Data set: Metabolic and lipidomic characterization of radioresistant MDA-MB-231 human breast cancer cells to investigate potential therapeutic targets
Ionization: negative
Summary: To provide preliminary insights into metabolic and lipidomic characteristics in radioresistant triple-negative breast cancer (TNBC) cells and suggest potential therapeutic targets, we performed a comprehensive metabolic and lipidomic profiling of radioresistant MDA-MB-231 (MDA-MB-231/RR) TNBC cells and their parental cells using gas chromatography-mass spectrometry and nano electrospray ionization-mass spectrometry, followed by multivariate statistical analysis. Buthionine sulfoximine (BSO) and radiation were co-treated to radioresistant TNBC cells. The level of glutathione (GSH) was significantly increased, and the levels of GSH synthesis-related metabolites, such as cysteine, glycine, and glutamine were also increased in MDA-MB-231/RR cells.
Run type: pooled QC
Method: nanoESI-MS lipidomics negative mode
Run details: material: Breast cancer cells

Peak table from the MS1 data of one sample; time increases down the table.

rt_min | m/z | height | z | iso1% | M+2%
0.94 | 548.4 | 1.9e3 | - | - | -
0.94 | 642.2 | 2.9e3 | - | - | -
0.94 | 836.2 | 2.9e3 | - | - | -
0.94 | 577.5 | 2.6e3 | - | - | -
0.94 | 575.1 | 2.2e3 | - | - | -
0.94 | 843.4 | 2.1e3 | - | - | -
0.94 | 820.1 | 2.0e3 | - | - | -
0.94 | 1034.8 | 1.8e3 | - | - | -
0.94 | 1012.0 | 1.7e3 | - | - | -
0.94 | 822.4 | 1.6e3 | - | - | -
0.94 | 482.6 | 1.6e3 | - | - | -
0.94 | 558.4 | 4.7e3 | - | - | -
0.94 | 631.9 | 3.3e3 | - | - | -
0.94 | 626.2 | 3.1e3 | - | - | -
0.94 | 816.4 | 3.0e3 | - | - | -
0.94 | 1069.7 | 2.8e3 | - | - | -
0.94 | 792.5 | 2.7e3 | - | - | -
0.94 | 804.3 | 2.7e3 | - | - | -
0.94 | 512.2 | 2.7e3 | - | - | -
0.94 | 628.2 | 2.5e3 | - | - | -
0.94 | 871.7 | 2.5e3 | 1 | 86 | -
0.94 | 1061.2 | 2.4e3 | - | - | -
0.94 | 1061.6 | 2.3e3 | - | - | -
0.94 | 782.7 | 2.3e3 | - | - | -
0.94 | 643.2 | 2.3e3 | - | - | -
0.94 | 814.1 | 2.1e3 | - | - | -
0.94 | 620.2 | 2.1e3 | - | - | -
0.94 | 863.7 | 4.6e3 | - | - | -
0.94 | 834.6 | 4.5e3 | - | - | -
0.94 | 550.0 | 4.4e3 | - | - | -
0.94 | 864.5 | 4.1e3 | 1 | 55 | -
0.94 | 774.7 | 3.7e3 | - | - | -
0.94 | 844.4 | 3.3e3 | 1 | 83 | -
0.94 | 577.1 | 3.3e3 | - | - | -
0.94 | 861.5 | 3.2e3 | - | - | -
0.94 | 533.1 | 2.9e3 | - | - | -
0.94 | 630.1 | 2.9e3 | - | - | -
0.94 | 813.4 | 2.4e3 | - | - | -
0.94 | 622.2 | 2.3e3 | - | - | -
0.94 | 751.5 | 2.3e3 | - | - | -
0.94 | 716.5 | 2.3e3 | - | - | -
0.94 | 812.3 | 2.1e3 | - | - | -
0.94 | 599.0 | 2.0e3 | - | - | -
0.94 | 601.4 | 2.0e3 | - | - | -
0.94 | 541.2 | 1.7e3 | - | - | -
0.94 | 534.4 | 4.4e3 | - | - | -
0.94 | 589.0 | 3.7e3 | - | - | -
0.94 | 534.1 | 3.7e3 | - | - | -
0.94 | 810.7 | 3.5e3 | 1 | 70 | -
0.94 | 618.2 | 3.5e3 | 1 | 63 | -
0.94 | 1040.3 | 3.3e3 | - | - | -
0.94 | 844.4 | 3.2e3 | - | - | -
0.94 | 889.6 | 2.8e3 | - | - | -
0.94 | 634.9 | 2.7e3 | - | - | -
0.94 | 634.2 | 2.6e3 | - | - | -
0.94 | 483.9 | 2.4e3 | - | - | -
0.94 | 648.2 | 2.3e3 | - | - | -
0.94 | 1059.5 | 2.3e3 | - | - | -
0.94 | 777.5 | 2.2e3 | - | - | -
0.94 | 870.5 | 2.0e3 | - | - | -
0.94 | 860.5 | 1.9e3 | - | - | -
0.94 | 620.9 | 1.8e3 | - | - | -
0.94 | 628.5 | 1.8e3 | - | - | -
0.94 | 655.8 | 1.7e3 | - | - | -
0.94 | 772.4 | 1.7e3 | - | - | -
0.95 | 805.5 | 4.7e3 | - | - | -
0.95 | 550.2 | 4.0e3 | - | - | -
0.95 | 833.5 | 3.9e3 | - | - | -
0.95 | 632.4 | 3.6e3 | - | - | -
0.95 | 581.1 | 3.5e3 | - | - | -
0.95 | 630.8 | 3.4e3 | - | - | -
0.95 | 775.3 | 3.0e3 | - | - | -
0.95 | 1065.7 | 3.0e3 | - | - | -
0.95 | 507.2 | 2.5e3 | - | - | -
0.95 | 744.6 | 2.4e3 | - | - | -
0.95 | 802.4 | 2.2e3 | - | - | -
0.95 | 1089.4 | 2.2e3 | - | - | -
0.95 | 604.2 | 2.2e3 | - | - | -
0.95 | 553.1 | 2.1e3 | - | - | -
0.95 | 644.1 | 2.1e3 | - | - | -
0.95 | 648.5 | 2.1e3 | - | - | -
0.95 | 548.7 | 2.0e3 | - | - | -
0.95 | 554.4 | 2.0e3 | - | - | -
0.95 | 1042.0 | 1.9e3 | - | - | -
0.95 | 1095.8 | 1.8e3 | - | - | -
0.95 | 810.1 | 4.5e3 | - | - | -
0.95 | 819.4 | 4.2e3 | 1 | 65 | -
0.95 | 805.7 | 4.0e3 | - | - | -
0.95 | 832.5 | 3.7e3 | - | - | -
0.95 | 1069.0 | 3.5e3 | - | - | -
0.95 | 632.7 | 3.4e3 | - | - | -
0.95 | 589.3 | 3.3e3 | - | - | -
0.95 | 832.0 | 3.0e3 | - | - | -
0.95 | 839.7 | 2.3e3 | 1 | 55 | -
0.95 | 1084.5 | 2.3e3 | - | - | -
0.95 | 1035.5 | 2.2e3 | - | - | -
0.95 | 555.3 | 2.1e3 | - | - | -
0.95 | 639.0 | 2.0e3 | - | - | -
0.95 | 772.5 | 2.0e3 | - | - | -
0.95 | 815.4 | 1.8e3 | - | - | -
